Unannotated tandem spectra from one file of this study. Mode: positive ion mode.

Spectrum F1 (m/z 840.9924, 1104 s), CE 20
840.9909 100
661.6660 5
123.0493 5
694.1721 5
313.8140 5
491.5128 5
734.8613 5
286.2002 5
837.0485 5
77.9345 5
574.0711 5
142.8694 5
545.5491 4
574.3405 4
249.1107 4
481.1186 4
178.2245 4
626.1002 4
432.4666 4
129.0343 4
501.5557 4
616.6351 4
302.0010 4
302.0178 4
246.9570 4
51.0402 4
56.9444 2

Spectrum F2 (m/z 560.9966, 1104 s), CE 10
560.9961 100
213.1600 15
185.1649 12
486.3029 7
456.2681 6
399.7271 4
178.2249 4
442.2710 3
543.3231 3
385.7297 3
494.8158 3
487.3081 3
212.0069 2
545.1058 2
359.0056 2
444.3780 2
179.1246 1

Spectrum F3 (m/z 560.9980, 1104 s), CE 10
560.9963 100
213.1595 20
185.1644 10
367.0515 7
174.8059 6
218.2680 6
349.9321 6
511.0418 5
275.9965 5
50.0138 3

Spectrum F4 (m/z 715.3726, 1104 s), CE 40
657.3663 100
715.3714 76
368.3425 5
429.4610 5
345.1519 5
447.3594 4
648.5414 4
134.0676 4
301.1255 4
226.8121 4
171.9282 4
693.8219 4
298.8474 4
55.0603 4
103.0515 3
97.0494 3
135.1333 3
72.0705 3
80.9626 3
104.0112 2
82.0212 2

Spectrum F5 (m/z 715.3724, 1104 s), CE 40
657.3662 100
715.3715 68
345.1516 5
498.6559 5
705.9131 5
345.3537 5
255.8121 5
384.2614 5
478.1348 4

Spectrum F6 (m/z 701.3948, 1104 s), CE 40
701.3940 100
233.0698 3
134.9701 3
504.1517 3
414.7487 2
252.7962 2
203.7848 2
570.7475 2
208.2474 2
117.0802 2
254.1896 2
235.1274 1

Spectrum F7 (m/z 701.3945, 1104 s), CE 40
701.3939 100
86.0965 6
70.0653 6
495.7793 5
77.0317 5
213.9199 5
367.0288 5
59.0818 5
288.6981 5
261.0100 5
483.2030 5
421.2064 5
553.6860 5
113.0299 5
239.0804 5
321.2466 5
376.9738 4
329.6694 4
301.2531 4
327.8513 4
103.9123 3
105.8570 3
459.6897 3
76.9431 3
65.9018 2

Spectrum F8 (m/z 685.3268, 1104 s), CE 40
627.3210 100
685.3271 48
569.3145 27
389.1781 4
345.1528 3
301.1266 3
583.2917 2
629.3877 2
447.8718 2
69.9547 2
192.2427 2
191.9609 2
72.0942 2
581.9987 2

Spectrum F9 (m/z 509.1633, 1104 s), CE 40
333.1310 100
318.1079 8
178.2257 5
336.1072 3
351.1306 3
357.0296 2
221.0119 2
219.0622 2
162.9908 2

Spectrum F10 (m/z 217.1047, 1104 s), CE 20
217.1050 100

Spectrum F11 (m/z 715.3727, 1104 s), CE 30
715.3722 100
657.3665 8
178.2250 3
687.1455 2
249.1232 2
234.0744 2
483.3476 2
51.9780 2
273.9938 2
94.0129 1
115.1301 1
122.0903 1

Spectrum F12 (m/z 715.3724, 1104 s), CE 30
715.3715 100
178.2254 14
657.3667 10
670.3870 5
657.2399 4
597.2331 4
702.2396 4
397.7018 4
658.3582 4
551.8225 4
133.8977 4
79.8936 4
140.8779 4
513.9931 3
105.0336 3
127.0291 3
54.0041 3
178.0055 2
64.9567 2

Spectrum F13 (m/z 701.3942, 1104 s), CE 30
701.3936 100
317.0698 7
374.3788 5
378.1180 5
71.9953 5
567.4260 4
398.7863 4
345.7215 4
583.6533 4
71.9711 4
259.9173 4
612.7736 4
386.7866 4
270.7580 4
141.1353 4
325.7388 3
78.0292 2
422.9802 2

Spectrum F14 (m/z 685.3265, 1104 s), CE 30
685.3264 100
627.3215 19
178.2262 4
166.8469 3
455.1261 3
376.7576 3
326.7561 3
101.8608 2
360.0310 2
360.1458 2
265.8614 2
558.6231 2
198.7679 2
562.2057 2
616.2913 2
404.9861 2
284.2217 2
401.3441 2
213.2254 2
109.0369 1
61.9086 1
92.0289 1
278.7481 1

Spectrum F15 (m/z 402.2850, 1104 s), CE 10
402.2849 100
401.3415 1

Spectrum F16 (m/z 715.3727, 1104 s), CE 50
657.3664 100
178.2264 10
715.3734 7
589.4146 4
219.2166 3
590.8651 3
200.8147 3
498.9040 3
146.9403 3
64.9902 3
188.1935 3
64.9204 3
54.0849 3
514.0170 3
533.8340 3
67.9407 3
114.0600 3
71.0610 2
287.9528 2

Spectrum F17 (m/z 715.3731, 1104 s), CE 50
657.3667 100
715.3734 6
615.1403 5
416.0660 4
679.5373 4
511.9376 4
649.1062 4
611.3704 4
335.1848 4
122.0154 4
219.9563 4
333.0887 4
670.8314 3
574.8986 3
260.3167 3
128.9021 3
92.9439 3
158.1082 2
50.9041 2

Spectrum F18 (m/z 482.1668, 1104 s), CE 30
213.0914 100
361.1465 3
122.0273 3
164.0377 3
413.1864 3
255.1747 2

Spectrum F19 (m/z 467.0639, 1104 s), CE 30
305.0475 100
263.0370 22
333.0425 21
357.0424 9
291.1569 9
291.0318 8
309.1378 8
444.1451 7
291.1245 7
287.0369 3
375.0526 3
323.0602 3
273.1138 2
137.8928 2
265.0527 2
291.0874 2
224.7737 2
327.1496 2
309.0440 2
443.1386 2
57.0837 2
250.1582 2
370.9201 2
97.0289 2

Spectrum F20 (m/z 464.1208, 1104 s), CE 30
288.0769 100
404.0878 43
300.0779 32
228.0557 31
328.0718 30
316.0718 24
246.0664 21
178.2259 18
270.0672 16
180.0347 14
358.0816 12
274.0617 10
344.0663 10
210.0450 10
251.9687 8
135.9932 8
245.0693 7
264.9894 7
227.0574 7
398.7539 6
232.9285 6
400.6511 6
302.0561 6
340.0740 6
223.9835 6
409.9904 6
453.6625 6
175.1101 5

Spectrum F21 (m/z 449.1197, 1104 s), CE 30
213.0547 100
273.1701 14
272.1642 7
315.1080 6
273.1107 5
273.0436 5
176.9693 5
61.0397 4
273.0758 4
291.0525 3
116.0369 3
141.0181 3
311.7646 3
277.9778 3
291.8064 3

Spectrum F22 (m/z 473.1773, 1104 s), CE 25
191.1069 100
297.1676 35
395.1339 25
61.0398 15
339.0529 12
219.1018 9
173.0963 6
377.1236 6
413.0523 5
141.0185 5
359.1129 4
331.1181 3
313.1071 2
357.0630 2
145.1013 2

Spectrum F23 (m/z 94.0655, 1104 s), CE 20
94.0655 100
71.0294 72
80.0347 23
75.9357 6
78.0371 4
62.0240 3
91.0007 2
82.0140 2
56.9649 2

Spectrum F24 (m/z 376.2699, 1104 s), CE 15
376.2697 100
173.0963 1
219.1018 1
179.1432 1
197.1538 1
303.0908 1

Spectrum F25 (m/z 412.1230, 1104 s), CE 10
412.1228 100
332.1659 17
395.1340 2
191.1070 1

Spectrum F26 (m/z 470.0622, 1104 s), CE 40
249.0320 100
220.0294 52
308.0456 34
268.0506 13
222.0451 12
266.0349 7
250.0452 7
360.0408 4
145.1012 4
230.0249 3
202.0188 3
248.0357 2

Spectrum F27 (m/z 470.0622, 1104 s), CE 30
308.0457 100
249.0319 50
336.0408 33
268.0510 10
360.0412 10
294.0299 9
354.0512 8
220.0294 8
250.0446 7
326.0572 5
378.0516 4
266.0352 4
222.0450 4

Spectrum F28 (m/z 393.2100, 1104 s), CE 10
393.2098 100
217.0838 1

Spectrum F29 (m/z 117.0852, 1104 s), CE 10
117.0852 100
93.9463 7
75.9356 6
111.9568 3
89.0904 1
107.1009 1

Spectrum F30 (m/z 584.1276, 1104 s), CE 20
367.0689 100

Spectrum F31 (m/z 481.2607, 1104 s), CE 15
481.2606 100
305.1367 1
305.1009 1
305.1742 1
352.1654 1

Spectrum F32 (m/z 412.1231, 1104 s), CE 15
412.1229 100
332.1661 64
191.1070 3
395.1340 2

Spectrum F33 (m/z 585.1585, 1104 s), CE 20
368.0718 100
367.1066 100
525.1279 48
367.0690 47
349.0961 23
386.0781 18
385.1172 15
409.1920 3
368.1103 2

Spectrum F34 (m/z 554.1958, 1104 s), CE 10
554.1951 100
360.1522 3

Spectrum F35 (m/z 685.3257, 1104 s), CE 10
685.3254 100

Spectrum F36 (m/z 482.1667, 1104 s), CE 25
213.0914 100
164.0377 3

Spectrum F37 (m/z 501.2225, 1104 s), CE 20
501.2223 100
473.2161 23
444.2025 4
279.0534 1
325.1049 1
445.2122 1

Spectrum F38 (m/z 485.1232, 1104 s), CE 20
309.0903 100
365.1268 3
485.1201 2

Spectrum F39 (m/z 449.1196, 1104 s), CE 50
213.0547 100
169.0649 6
273.1680 5
141.0700 3
61.0399 3
85.0286 2
141.0185 2

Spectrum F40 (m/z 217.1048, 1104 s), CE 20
217.1048 100
217.1583 1

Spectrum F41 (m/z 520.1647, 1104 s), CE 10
410.1451 100
520.1640 72
154.0688 55
503.3063 11
178.2240 3

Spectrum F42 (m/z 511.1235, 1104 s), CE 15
391.0701 100
470.0638 80
451.0912 65
317.0696 43
294.0297 32
433.0806 27
336.0411 18
469.1019 12
335.0804 12
293.0695 11
275.0597 10
312.0405 10
335.1161 9
425.0817 6
488.0743 6
410.0430 6
354.0519 4
451.0076 4

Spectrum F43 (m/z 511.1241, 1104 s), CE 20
317.0700 100
391.0706 65
294.0302 54
336.0410 47
470.0642 36
335.1163 36
293.0700 35
275.0595 31
451.0923 28
335.0802 25
433.0815 25
312.0407 18
354.0520 13
469.1023 10
360.0426 9
410.0419 9
425.0817 8
452.0532 6
178.2261 4
279.0907 3

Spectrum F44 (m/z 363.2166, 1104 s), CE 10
363.2166 100
323.0801 44
341.0907 30
345.2059 8
327.1954 3
340.9864 2
322.9763 2
346.2094 1
159.1166 1

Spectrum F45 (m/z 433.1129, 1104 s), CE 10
433.1127 100
257.0803 7
415.2537 3
392.0643 3
163.0387 2
379.1392 2
397.1484 2
257.2099 1

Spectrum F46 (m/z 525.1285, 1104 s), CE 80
56.9650 100
231.0177 92
228.0306 69
246.0412 69
207.0542 62
213.0071 53
189.0436 40
257.0334 30
260.0204 28
242.0100 20
256.0256 18
244.0258 16
247.0125 16
261.0285 16
262.0363 14
275.0441 13
251.0466 13
243.0179 12
259.0126 10
254.0335 9
238.0151 9
229.0019 9
245.0333 9
227.0230 9
236.0233 9
214.0151 9
203.0228 8
212.0596 7

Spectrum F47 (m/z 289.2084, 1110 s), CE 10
289.2094 100
230.1351 2
220.9342 2
171.1375 1
265.9029 1
229.1323 1
266.8727 1
246.8797 1
265.9256 1
247.9146 1
271.1695 1
224.8967 1
247.8920 1
283.9356 1
248.8622 1
260.9072 1
261.9103 1
271.2057 1
100.8525 1
106.9791 1
164.8727 1

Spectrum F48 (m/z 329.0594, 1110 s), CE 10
130.0489 100
164.0362 97
223.0186 95
107.0486 83
122.0263 45
200.0182 16
88.0391 13
265.0358 9
288.0505 8
163.9820 8
283.0466 5
146.0260 5
205.9923 3

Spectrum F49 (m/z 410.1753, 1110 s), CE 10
410.1762 100
285.0909 67
234.1208 3
336.0416 2
233.1173 2
383.0626 2
245.0921 2
249.8105 2
270.9366 1
396.3962 1
151.1457 1
134.1294 1

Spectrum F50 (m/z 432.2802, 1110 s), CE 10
415.2532 100
432.2802 67
133.0856 8
167.1613 4
206.2121 4
120.1445 4
230.1532 4
180.8596 3
260.1812 3
383.6562 3
133.9347 3
99.0396 3
377.9391 2

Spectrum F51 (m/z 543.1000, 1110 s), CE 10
367.0682 100
543.1033 11
178.2251 3
256.9846 2
483.1462 2

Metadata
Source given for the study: Homo sapiens
Title: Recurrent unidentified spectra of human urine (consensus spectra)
